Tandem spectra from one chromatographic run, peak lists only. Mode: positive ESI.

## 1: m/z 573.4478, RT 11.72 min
|mz|RelativeIntensity|
|-----|-----|
|227.1979|100|
|228.2003|12|
|233.1118|29|
|233.2260|6|
|261.1423|17|
|283.2607|22|
|291.1878|17|
|337.1088|7|
|365.1304|23|
|573.4489|22|

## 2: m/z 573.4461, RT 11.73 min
|mz|RelativeIntensity|
|-----|-----|
|227.1967|100|
|233.1107|26|
|261.1070|7|
|261.1381|9|
|283.2594|21|
|291.1907|35|
|292.1984|12|
|337.0997|13|
|571.4265|9|
|573.4482|20|

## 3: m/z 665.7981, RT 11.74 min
|mz|RelativeIntensity|
|-----|-----|
|115.0712|12|
|117.0850|13|
|175.1271|11|
|233.1693|15|
|311.2949|13|
|365.1334|19|
|447.2940|11|
|505.3320|11|
|563.3698|11|
|663.5500|100|

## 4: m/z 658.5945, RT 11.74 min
|mz|RelativeIntensity|
|-----|-----|
|151.1099|9|
|309.2755|100|
|310.2774|26|
|311.2867|10|
|312.3032|8|
|345.1963|8|
|399.2549|7|
|403.2449|15|
|457.3581|9|
|656.4975|11|

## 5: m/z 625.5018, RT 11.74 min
|mz|RelativeIntensity|
|-----|-----|
|195.1002|15|
|227.1922|15|
|277.1823|14|
|283.1651|17|
|295.1895|15|
|317.1651|45|
|329.2033|13|
|471.3773|17|
|623.4714|20|
|625.5015|100|

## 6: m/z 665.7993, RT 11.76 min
|mz|RelativeIntensity|
|-----|-----|
|175.1323|14|
|233.1695|14|
|311.2882|9|
|345.2425|10|
|365.1323|19|
|389.2496|16|
|447.2890|13|
|505.3255|10|
|621.4188|17|
|663.5501|100|

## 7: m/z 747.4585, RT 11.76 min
|mz|RelativeIntensity|
|-----|-----|
|81.0652|4|
|309.2762|23|
|310.2827|4|
|337.1009|100|
|338.1019|23|
|339.1117|4|
|365.1383|4|
|676.5853|5|
|744.8476|5|
|745.5410|7|

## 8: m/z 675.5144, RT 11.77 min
|mz|RelativeIntensity|
|-----|-----|
|261.1124|8|
|283.2598|51|
|284.2641|11|
|337.1033|52|
|361.2322|6|
|365.1336|100|
|389.2251|24|
|672.5128|4|
|673.5081|12|
|675.5180|24|

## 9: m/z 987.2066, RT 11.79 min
|mz|RelativeIntensity|
|-----|-----|
|115.0740|58|
|175.1283|61|
|215.1400|35|
|233.1725|38|
|302.2006|48|
|792.5874|45|
|854.5956|36|
|984.7164|58|
|985.2308|61|
|987.1931|100|

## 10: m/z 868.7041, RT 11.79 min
|mz|RelativeIntensity|
|-----|-----|
|203.1739|13|
|217.1947|9|
|255.2293|100|
|341.1542|9|
|546.3589|10|
|865.5827|10|
|865.6673|13|
|866.6448|19|
|866.6955|16|
|868.7107|37|

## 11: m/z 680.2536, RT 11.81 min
|mz|RelativeIntensity|
|-----|-----|
|227.1971|3|
|280.2591|4|
|283.2604|7|
|337.1027|51|
|338.1078|8|
|339.1053|3|
|365.1338|100|
|366.1374|24|
|367.1356|3|
|677.5096|5|

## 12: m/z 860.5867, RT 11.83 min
|mz|RelativeIntensity|
|-----|-----|
|135.1174|9|
|175.1297|10|
|423.3600|9|
|447.2867|7|
|669.4552|9|
|680.6184|14|
|792.5958|100|
|793.5956|63|
|794.6085|21|
|857.6500|19|

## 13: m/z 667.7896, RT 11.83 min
|mz|RelativeIntensity|
|-----|-----|
|115.0716|70|
|117.0864|45|
|233.1758|78|
|311.2926|82|
|389.2456|70|
|438.2845|49|
|447.2893|61|
|505.3392|47|
|665.5677|100|
|667.7915|90|

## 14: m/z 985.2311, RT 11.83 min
|mz|RelativeIntensity|
|-----|-----|
|117.0885|64|
|175.1299|67|
|233.1751|100|
|273.1952|56|
|291.2147|53|
|331.2293|54|
|360.2462|46|
|418.2930|45|
|679.4697|47|
|985.2362|57|

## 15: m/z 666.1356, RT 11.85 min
|mz|RelativeIntensity|
|-----|-----|
|117.0858|40|
|175.1295|40|
|186.1190|29|
|311.2894|31|
|389.2489|44|
|505.3328|32|
|563.3749|46|
|621.4182|30|
|663.5538|100|
|664.5549|53|

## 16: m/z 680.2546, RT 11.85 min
|mz|RelativeIntensity|
|-----|-----|
|227.2012|2|
|243.0982|2|
|283.2623|15|
|284.2628|4|
|337.1035|47|
|338.1104|9|
|339.1137|4|
|365.1347|100|
|366.1386|28|
|677.5175|3|

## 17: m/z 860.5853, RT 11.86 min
|mz|RelativeIntensity|
|-----|-----|
|165.0867|9|
|199.1461|8|
|215.1550|8|
|300.9501|8|
|662.6025|17|
|792.5969|100|
|793.5986|70|
|794.5941|8|
|857.6345|8|
|858.7072|8|

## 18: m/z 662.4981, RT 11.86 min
|mz|RelativeIntensity|
|-----|-----|
|117.0872|70|
|157.1172|39|
|175.1302|100|
|233.1721|73|
|291.2140|31|
|311.2918|49|
|389.2468|36|
|505.3334|36|
|563.3791|48|
|621.4172|32|

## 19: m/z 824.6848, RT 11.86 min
|mz|RelativeIntensity|
|-----|-----|
|123.0797|11|
|239.1431|11|
|255.2299|100|
|256.2323|17|
|337.2047|8|
|455.3145|8|
|511.4127|12|
|569.3519|8|
|821.6677|8|
|824.6782|26|

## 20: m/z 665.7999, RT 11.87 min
|mz|RelativeIntensity|
|-----|-----|
|117.0873|50|
|175.1306|41|
|233.1725|35|
|244.1641|34|
|311.2897|40|
|389.2527|29|
|447.2915|53|
|505.3310|47|
|621.4154|38|
|663.5522|100|

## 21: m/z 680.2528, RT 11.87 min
|mz|RelativeIntensity|
|-----|-----|
|227.2018|2|
|283.2608|14|
|284.2624|4|
|337.1029|45|
|338.1061|11|
|365.1333|100|
|366.1366|19|
|367.1340|3|
|677.5843|2|

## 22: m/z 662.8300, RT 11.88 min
|mz|RelativeIntensity|
|-----|-----|
|175.1297|78|
|233.1728|100|
|291.2149|36|
|311.2883|58|
|331.2089|31|
|389.2465|90|
|447.2915|43|
|505.3318|64|
|563.3735|53|
|621.4154|44|

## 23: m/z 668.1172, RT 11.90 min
|mz|RelativeIntensity|
|-----|-----|
|175.1306|45|
|215.1424|46|
|233.1707|68|
|365.1367|75|
|447.2929|94|
|505.3360|85|
|621.4127|70|
|664.5551|47|
|665.5602|70|
|668.1213|100|

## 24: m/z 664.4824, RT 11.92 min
|mz|RelativeIntensity|
|-----|-----|
|115.0708|45|
|117.0878|87|
|175.1289|96|
|186.1190|40|
|233.1721|70|
|389.2514|57|
|447.2905|100|
|505.3324|71|
|563.3763|70|
|621.4196|63|

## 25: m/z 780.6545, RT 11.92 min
|mz|RelativeIntensity|
|-----|-----|
|177.1042|8|
|233.1762|6|
|255.2012|10|
|255.2292|100|
|256.2330|23|
|283.2567|12|
|297.2809|12|
|777.5924|7|
|778.5525|9|
|780.6448|28|

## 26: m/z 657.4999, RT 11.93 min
|mz|RelativeIntensity|
|-----|-----|
|157.0977|9|
|309.2771|100|
|310.2800|15|
|311.2927|18|
|371.2372|10|
|438.2813|10|
|447.2889|14|
|655.4885|38|
|655.5234|32|
|657.5076|26|

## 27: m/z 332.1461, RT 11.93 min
|mz|RelativeIntensity|
|-----|-----|
|105.0281|99|
|106.0343|12|
|133.0988|7|
|147.1085|4|
|149.0570|100|
|149.0964|4|
|150.0614|5|
|151.0696|6|
|249.1541|6|

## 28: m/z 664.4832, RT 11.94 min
|mz|RelativeIntensity|
|-----|-----|
|117.0877|57|
|157.1178|40|
|175.1296|100|
|186.1209|67|
|233.1718|73|
|389.2506|39|
|447.2885|70|
|505.3328|50|
|563.3754|61|
|621.4171|30|

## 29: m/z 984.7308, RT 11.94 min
|mz|RelativeIntensity|
|-----|-----|
|99.0756|34|
|115.0703|42|
|117.0876|63|
|157.1187|38|
|159.1357|30|
|175.1289|100|
|233.1730|40|
|291.2129|33|
|465.3365|31|
|984.7393|54|

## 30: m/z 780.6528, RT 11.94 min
|mz|RelativeIntensity|
|-----|-----|
|255.2286|100|
|256.2313|17|
|267.1748|5|
|283.2585|14|
|299.2471|6|
|423.3541|9|
|438.2878|8|
|777.6127|7|
|778.5687|6|
|780.6466|11|

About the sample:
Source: Homo sapiens
MS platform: maXis
Study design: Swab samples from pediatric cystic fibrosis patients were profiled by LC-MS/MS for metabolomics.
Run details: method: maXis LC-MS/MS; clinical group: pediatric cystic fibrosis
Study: Pediatric CF samples
Accession: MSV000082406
